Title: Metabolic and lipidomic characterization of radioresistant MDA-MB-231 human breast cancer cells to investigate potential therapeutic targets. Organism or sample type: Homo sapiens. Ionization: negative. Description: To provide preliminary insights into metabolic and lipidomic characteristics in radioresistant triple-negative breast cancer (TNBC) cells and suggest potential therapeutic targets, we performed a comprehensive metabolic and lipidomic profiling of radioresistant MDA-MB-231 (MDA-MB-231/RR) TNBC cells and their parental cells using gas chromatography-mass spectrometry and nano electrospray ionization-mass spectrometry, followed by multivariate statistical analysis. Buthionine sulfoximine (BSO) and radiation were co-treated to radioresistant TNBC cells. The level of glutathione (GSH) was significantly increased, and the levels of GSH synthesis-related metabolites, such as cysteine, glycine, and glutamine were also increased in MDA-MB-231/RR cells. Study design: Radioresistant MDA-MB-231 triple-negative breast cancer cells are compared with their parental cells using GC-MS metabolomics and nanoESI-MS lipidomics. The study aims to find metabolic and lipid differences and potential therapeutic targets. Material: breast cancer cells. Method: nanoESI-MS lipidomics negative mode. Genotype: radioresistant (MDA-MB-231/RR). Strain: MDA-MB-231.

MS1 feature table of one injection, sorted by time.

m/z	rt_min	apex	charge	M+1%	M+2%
634.4	1.75	2.8e3	-	-	-
578.2	1.75	6.3e3	-	-	-
582.2	1.75	5.6e3	-	-	-
592.0	1.75	5.5e3	-	-	-
640.2	1.75	4.3e3	-	-	-
784.3	1.75	4.0e3	-	-	-
750.5	1.75	3.7e3	-	-	-
1038.5	1.75	3.5e3	-	-	-
1088.6	1.75	3.0e3	-	-	-
804.5	1.75	2.9e3	-	-	-
537.8	1.75	4.4e3	-	-	-
716.5	1.75	4.0e3	-	-	-
844.3	1.75	3.7e3	-	-	-
511.5	1.75	3.6e3	-	-	-
1041.4	1.75	3.4e3	-	-	-
510.2	1.75	3.1e3	-	-	-
776.7	1.75	2.8e3	-	-	-
626.1	1.75	3.7e3	-	-	-
635.3	1.75	2.8e3	-	-	-
606.2	1.75	4.2e3	-	-	-
580.9	1.75	3.5e3	-	-	-
767.6	1.75	3.0e3	-	-	-
863.6	1.76	5.6e3	-	-	-
576.1	1.76	5.4e3	-	-	-
567.6	1.76	3.4e3	-	-	-
578.9	1.76	3.3e3	-	-	-
887.6	1.76	5.7e3	-	-	-
632.3	1.76	4.3e3	-	-	-
591.4	1.76	3.9e3	-	-	-
792.5	1.76	3.2e3	1	81	-
830.7	1.76	3.0e3	-	-	-
637.0	1.76	2.8e3	-	-	-
559.4	1.76	5.1e3	-	-	-
552.1	1.76	4.0e3	-	-	-
550.5	1.76	3.5e3	-	-	-
811.2	1.76	2.9e3	-	-	-
618.3	1.76	2.8e3	-	-	-
716.5	1.76	2.7e3	-	-	-
630.9	1.76	4.1e3	-	-	-
762.5	1.76	3.9e3	1	67	-
558.3	1.76	3.9e3	-	-	-
1041.5	1.76	3.8e3	1	75	-
595.2	1.76	6.2e3	-	-	-
863.6	1.76	5.1e3	-	-	-
1088.5	1.76	3.3e3	-	-	-
834.0	1.76	3.3e3	-	-	-
773.5	1.76	3.1e3	-	-	-
865.5	1.76	2.8e3	1	73	-
596.0	1.77	6.5e3	-	-	-
749.6	1.77	4.4e3	-	-	-
607.5	1.77	4.2e3	-	-	-
761.8	1.77	3.7e3	-	-	-
626.1	1.77	3.5e3	-	-	-
791.3	1.77	3.1e3	-	-	-
719.7	1.77	4.5e3	-	-	-
762.2	1.77	4.1e3	-	-	-
534.2	1.77	4.1e3	-	-	-
832.4	1.77	3.0e3	-	-	-
601.3	1.77	3.0e3	-	-	-
1014.6	1.77	2.9e3	1	91	-
886.6	1.77	6.6e3	-	-	-
818.4	1.77	5.9e3	1	70	-
539.4	1.77	5.1e3	-	-	-
808.9	1.77	4.7e3	-	-	-
616.8	1.77	4.4e3	-	-	-
591.2	1.77	4.2e3	-	-	-
633.0	1.77	3.9e3	-	-	-
862.6	1.77	3.3e3	-	-	-
1062.6	1.77	3.3e3	-	-	-
560.9	1.77	6.5e3	-	-	-
596.7	1.77	3.9e3	-	-	-
589.1	1.77	3.4e3	-	-	-
598.2	1.77	3.3e3	-	-	-
511.3	1.77	3.2e3	-	-	-
613.4	1.77	4.4e3	-	-	-
597.3	1.77	4.3e3	-	-	-
618.0	1.77	3.4e3	-	-	-
883.6	1.77	3.3e3	-	-	-
590.1	1.78	4.8e3	-	-	-
758.7	1.78	4.2e3	-	-	-
834.5	1.78	4.2e3	-	-	-
818.0	1.78	3.1e3	-	-	-
1059.7	1.78	3.0e3	-	-	-
751.5	1.78	3.0e3	-	-	-
846.4	1.78	2.8e3	-	-	-
550.1	1.78	5.1e3	-	-	-
810.4	1.78	4.5e3	-	-	-
551.1	1.78	4.4e3	-	-	-
615.1	1.78	4.3e3	-	-	-
720.7	1.78	3.1e3	-	-	-
628.3	1.78	3.1e3	1	60	-
1053.7	1.78	3.0e3	-	-	-
758.1	1.78	5.0e3	-	-	-
783.9	1.78	4.2e3	-	-	-
832.7	1.78	3.0e3	-	-	-
1070.6	1.78	2.7e3	-	-	-
588.1	1.78	4.8e3	-	-	-
722.6	1.78	3.9e3	1	50	-
767.5	1.78	2.9e3	-	-	-
742.5	1.78	2.8e3	-	-	-
617.3	1.78	2.8e3	-	-	-
744.6	1.78	2.8e3	-	-	-
614.0	1.79	6.0e3	-	-	-
819.5	1.79	5.8e3	1	48	-
567.0	1.79	4.7e3	-	-	-
833.4	1.79	3.8e3	-	-	-
1063.6	1.79	3.1e3	-	-	-
642.1	1.79	3.1e3	-	-	-
633.3	1.79	2.9e3	-	-	-
719.5	1.79	4.3e3	-	-	-
598.2	1.79	4.0e3	-	-	-
861.6	1.79	3.8e3	-	-	-
588.5	1.79	4.6e3	-	-	-
773.7	1.79	3.1e3	-	-	-
790.7	1.79	4.8e3	1	59	-
552.1	1.79	4.4e3	-	-	-
1065.9	1.79	4.3e3	1	82	-
597.2	1.79	4.2e3	-	-	-
560.2	1.79	3.7e3	-	-	-
586.5	1.79	6.5e3	-	-	-
592.2	1.79	5.9e3	-	-	-
595.6	1.79	4.5e3	-	-	-
510.8	1.79	4.0e3	-	-	-
721.5	1.79	4.0e3	-	-	-
556.4	1.79	3.9e3	-	-	-
1068.5	1.79	3.4e3	1	65	-
634.0	1.79	3.4e3	-	-	-
1095.5	1.79	3.4e3	-	-	-
549.2	1.79	3.2e3	-	-	-
633.4	1.79	3.2e3	-	-	-
508.1	1.79	2.8e3	-	-	-
693.5	1.79	2.8e3	-	-	-
1036.4	1.79	2.8e3	-	-	-
608.1	1.80	6.4e3	-	-	-
864.6	1.80	4.2e3	-	-	-
593.2	1.80	4.1e3	-	-	-
775.6	1.80	3.9e3	-	-	-
639.7	1.80	3.8e3	-	-	-
792.5	1.80	3.6e3	-	-	-
831.5	1.80	3.3e3	-	-	-
549.8	1.80	3.2e3	-	-	-
836.0	1.80	2.9e3	-	-	-
749.7	1.80	2.9e3	-	-	-
567.2	1.80	5.6e3	-	-	-
888.6	1.80	3.9e3	-	-	-
569.1	1.80	3.3e3	-	-	-
1014.5	1.80	3.3e3	-	-	-
577.2	1.80	4.2e3	-	-	-
600.7	1.80	3.1e3	-	-	-
1060.3	1.80	3.0e3	-	-	-
817.4	1.80	2.8e3	-	-	-
807.0	1.80	5.4e3	-	-	-
804.5	1.80	3.3e3	-	-	-
810.9	1.80	3.1e3	1	58	-
746.4	1.80	3.0e3	-	-	-
1028.7	1.80	2.9e3	1	83	-
1014.3	1.80	2.8e3	-	-	-
693.5	1.80	2.8e3	-	-	-
1059.4	1.80	2.7e3	-	-	-
761.2	1.80	6.8e3	-	-	-
718.6	1.80	6.8e3	-	-	-
759.0	1.80	4.1e3	-	-	-
1065.7	1.80	3.7e3	-	-	-
1061.6	1.80	3.3e3	-	-	-
808.2	1.81	6.7e3	-	-	-
535.3	1.81	6.7e3	-	-	-
835.5	1.81	5.4e3	1	76	-
600.0	1.81	4.1e3	-	-	-
580.7	1.81	3.8e3	-	-	-
509.9	1.81	3.3e3	-	-	-
846.3	1.81	3.0e3	1	69	-
592.6	1.81	2.9e3	-	-	-
592.1	1.81	5.2e3	-	-	-
809.5	1.81	4.4e3	-	-	-
1068.6	1.81	3.7e3	-	-	-
600.4	1.81	3.6e3	-	-	-
845.5	1.81	3.0e3	-	-	-
1013.7	1.81	2.9e3	-	-	-
568.3	1.81	6.6e3	-	-	-
606.4	1.81	5.9e3	-	-	-
759.0	1.81	4.2e3	-	-	-
640.0	1.81	4.0e3	-	-	-
1064.5	1.81	3.9e3	-	-	-
553.1	1.81	2.9e3	-	-	-
611.1	1.81	6.7e3	-	-	-
536.4	1.81	5.9e3	-	-	-
632.0	1.81	4.8e3	-	-	-
550.5	1.81	3.3e3	-	-	-
590.6	1.81	3.3e3	-	-	-
865.4	1.81	3.0e3	-	-	-
806.7	1.82	4.9e3	-	-	-
776.6	1.82	4.0e3	1	52	-
863.8	1.82	3.8e3	-	-	-
766.6	1.82	3.8e3	-	-	-
888.6	1.82	3.8e3	-	-	-
634.1	1.82	3.6e3	-	-	-
1042.7	1.82	2.9e3	-	-	-
617.4	1.82	2.8e3	-	-	-
861.9	1.82	2.7e3	-	-	-
759.6	1.82	5.6e3	-	-	-
578.4	1.82	5.1e3	-	-	-
630.7	1.82	4.0e3	-	-	-
1062.6	1.82	2.8e3	-	-	-
766.2	1.82	2.8e3	-	-	-
1070.2	1.82	3.8e3	-	-	-
631.0	1.82	3.4e3	-	-	-
831.3	1.82	3.0e3	-	-	-
628.0	1.82	3.0e3	-	-	-
1038.9	1.82	2.9e3	-	-	-
1031.1	1.82	3.2e3	-	-	-
636.1	1.82	2.9e3	-	-	-
842.3	1.82	2.8e3	-	-	-
639.6	1.82	2.8e3	-	-	-
595.2	1.82	6.1e3	-	-	-
576.1	1.82	4.6e3	-	-	-
569.2	1.82	3.5e3	-	-	-
1067.8	1.83	4.0e3	-	-	-
864.6	1.83	3.2e3	-	-	-
746.6	1.83	2.9e3	-	-	-
611.6	1.83	4.4e3	-	-	-
784.1	1.83	4.4e3	-	-	-
632.0	1.83	4.1e3	-	-	-
831.0	1.83	3.3e3	-	-	-
653.9	1.83	2.7e3	-	-	-
579.0	1.83	4.3e3	-	-	-
551.1	1.83	4.1e3	-	-	-
749.6	1.83	3.5e3	-	-	-
569.2	1.83	3.5e3	1	56	-
1040.1	1.83	3.1e3	-	-	-
554.3	1.83	2.7e3	-	-	-
592.1	1.83	6.2e3	-	-	-
790.4	1.83	5.7e3	-	-	-
577.7	1.83	5.5e3	-	-	-
580.1	1.83	5.4e3	-	-	-
838.5	1.83	3.3e3	-	-	-
804.4	1.83	3.0e3	-	-	-
634.1	1.83	2.8e3	-	-	-
606.9	1.83	6.1e3	-	-	-
537.9	1.83	5.3e3	-	-	-
750.6	1.83	5.1e3	-	-	-
549.8	1.83	3.9e3	-	-	-
844.5	1.83	3.6e3	-	-	-
865.7	1.83	2.9e3	-	-	-
1063.7	1.83	2.7e3	-	-	-
818.4	1.84	6.5e3	-	-	-
588.0	1.84	5.5e3	-	-	-
539.4	1.84	3.9e3	-	-	-
836.5	1.84	3.8e3	-	-	-
632.1	1.84	4.3e3	-	-	-
1040.5	1.84	3.7e3	-	-	-
632.9	1.84	3.6e3	-	-	-
1089.9	1.84	2.8e3	1	64	-
656.1	1.84	2.8e3	-	-	-
539.1	1.84	6.2e3	1	51	-
640.2	1.84	3.7e3	-	-	-
764.5	1.84	3.7e3	-	-	-
600.0	1.84	3.2e3	-	-	-
1058.0	1.84	2.8e3	-	-	-
785.0	1.84	6.2e3	-	-	-
1039.4	1.84	3.2e3	-	-	-
640.4	1.84	3.0e3	-	-	-
642.2	1.84	3.0e3	-	-	-
811.5	1.84	2.7e3	-	-	-
761.7	1.85	5.6e3	-	-	-
774.5	1.85	3.8e3	-	-	-
580.9	1.85	3.1e3	-	-	-
589.7	1.85	3.0e3	-	-	-
748.7	1.85	4.3e3	-	-	-
722.6	1.85	4.1e3	-	-	-
552.2	1.85	3.8e3	-	-	-
1065.3	1.85	3.7e3	-	-	-
861.5	1.85	3.2e3	-	-	-
716.5	1.85	3.1e3	-	-	-
601.0	1.85	3.1e3	-	-	-
773.5	1.85	2.8e3	-	-	-
638.2	1.85	2.8e3	-	-	-
509.9	1.85	3.0e3	-	-	-
635.1	1.85	2.8e3	-	-	-
597.6	1.85	3.3e3	-	-	-
773.6	1.85	3.1e3	-	-	-
1074.8	1.85	2.8e3	-	-	-
863.6	1.85	4.4e3	-	-	-
816.4	1.85	3.7e3	-	-	-
883.6	1.85	3.2e3	-	-	-
540.1	1.85	3.1e3	-	-	-
808.8	1.86	5.9e3	-	-	-
567.7	1.86	4.2e3	-	-	-
581.7	1.86	3.7e3	-	-	-
791.5	1.86	3.4e3	-	-	-
777.5	1.86	3.4e3	-	-	-
818.4	1.86	5.9e3	1	78	-
719.6	1.86	4.8e3	-	-	-
750.6	1.86	4.1e3	1	58	-
762.6	1.86	4.0e3	-	-	-
835.8	1.86	3.8e3	-	-	-
805.8	1.86	3.5e3	-	-	-
600.4	1.86	3.4e3	-	-	-
1038.5	1.86	3.2e3	-	-	-
1055.2	1.86	2.8e3	-	-	-
609.9	1.86	6.2e3	-	-	-
583.6	1.86	4.3e3	-	-	-
614.7	1.86	3.3e3	-	-	-
820.4	1.86	3.2e3	-	-	-
565.8	1.86	6.4e3	-	-	-
536.3	1.86	5.6e3	-	-	-
808.5	1.86	5.2e3	-	-	-
626.3	1.86	4.2e3	-	-	-
721.6	1.86	3.7e3	-	-	-
1067.6	1.86	3.7e3	-	-	-
577.3	1.86	3.3e3	-	-	-
601.3	1.86	3.0e3	-	-	-
552.5	1.86	2.8e3	-	-	-
609.3	1.86	6.5e3	-	-	-
589.8	1.86	4.3e3	-	-	-
618.1	1.86	3.6e3	-	-	-
749.5	1.86	3.4e3	-	-	-
484.2	1.86	3.1e3	-	-	-
776.5	1.87	3.8e3	-	-	-
746.8	1.87	2.8e3	-	-	-
587.2	1.87	6.7e3	-	-	-
566.7	1.87	6.0e3	-	-	-
693.5	1.87	3.5e3	1	66	-
745.6	1.87	3.0e3	-	-	-
568.2	1.87	6.1e3	-	-	-
550.1	1.87	4.8e3	-	-	-
617.1	1.87	4.6e3	-	-	-
888.7	1.87	3.9e3	-	-	-
1041.0	1.87	3.5e3	1	68	-
818.0	1.87	3.2e3	-	-	-
1041.7	1.87	3.1e3	-	-	-
642.3	1.87	3.1e3	-	-	-
608.9	1.87	6.7e3	-	-	-
509.0	1.87	4.8e3	-	-	-
626.1	1.87	4.0e3	-	-	-
606.0	1.87	3.3e3	-	-	-
746.6	1.87	3.3e3	-	-	-
776.6	1.87	3.3e3	-	-	-
835.6	1.88	5.5e3	-	-	-
718.7	1.88	5.1e3	-	-	-
556.7	1.88	3.9e3	-	-	-
591.2	1.88	3.6e3	-	-	-
630.1	1.88	3.5e3	-	-	-
641.7	1.88	3.1e3	1	63	-
623.4	1.88	3.0e3	-	-	-
512.0	1.88	2.9e3	-	-	-
592.5	1.88	4.8e3	-	-	-
511.1	1.88	4.0e3	-	-	-
792.5	1.88	3.2e3	-	-	-
612.4	1.88	4.8e3	-	-	-
1040.6	1.88	3.4e3	-	-	-
597.3	1.88	4.5e3	-	-	-
834.9	1.88	3.6e3	-	-	-
764.4	1.88	3.4e3	1	62	-
767.5	1.88	2.9e3	-	-	-
561.2	1.88	6.9e3	-	-	-
1087.5	1.88	4.3e3	-	-	-
589.1	1.88	4.0e3	-	-	-
861.6	1.89	4.2e3	-	-	-
615.3	1.89	3.1e3	-	-	-
837.5	1.89	3.1e3	1	83	-
722.6	1.89	3.4e3	-	-	-
582.5	1.89	6.2e3	-	-	-
539.9	1.89	3.8e3	-	-	-
1042.3	1.89	2.9e3	-	-	-
861.8	1.89	2.8e3	-	-	-
607.9	1.89	6.2e3	-	-	-
556.7	1.89	4.9e3	-	-	-
766.5	1.89	4.7e3	-	-	-
600.0	1.89	4.0e3	-	-	-
835.4	1.89	4.0e3	-	-	-
568.6	1.89	3.7e3	-	-	-
835.9	1.89	2.9e3	-	-	-
601.2	1.89	3.0e3	-	-	-
611.3	1.90	5.2e3	-	-	-
596.4	1.90	4.8e3	-	-	-
836.5	1.90	4.2e3	-	-	-
791.4	1.90	3.0e3	-	-	-
808.2	1.90	6.7e3	-	-	-
886.6	1.90	6.6e3	-	-	-
592.1	1.90	5.9e3	-	-	-
718.6	1.90	5.8e3	1	73	-
582.3	1.90	5.4e3	-	-	-
550.2	1.90	4.0e3	-	-	-
1087.1	1.90	3.2e3	-	-	-
1089.4	1.90	2.7e3	1	93	-
535.7	1.90	6.3e3	-	-	-
592.2	1.90	6.1e3	-	-	-
596.9	1.90	4.1e3	-	-	-
744.6	1.90	3.3e3	-	-	-
549.1	1.90	2.8e3	-	-	-
789.9	1.90	4.3e3	-	-	-
748.3	1.90	3.5e3	-	-	-
599.6	1.90	3.5e3	1	61	-
1030.5	1.90	3.0e3	-	-	-
844.5	1.90	2.9e3	-	-	-
578.0	1.91	6.8e3	-	-	-
580.2	1.91	5.2e3	-	-	-
863.7	1.91	5.1e3	-	-	-
766.6	1.91	3.6e3	-	-	-
567.0	1.91	6.1e3	-	-	-
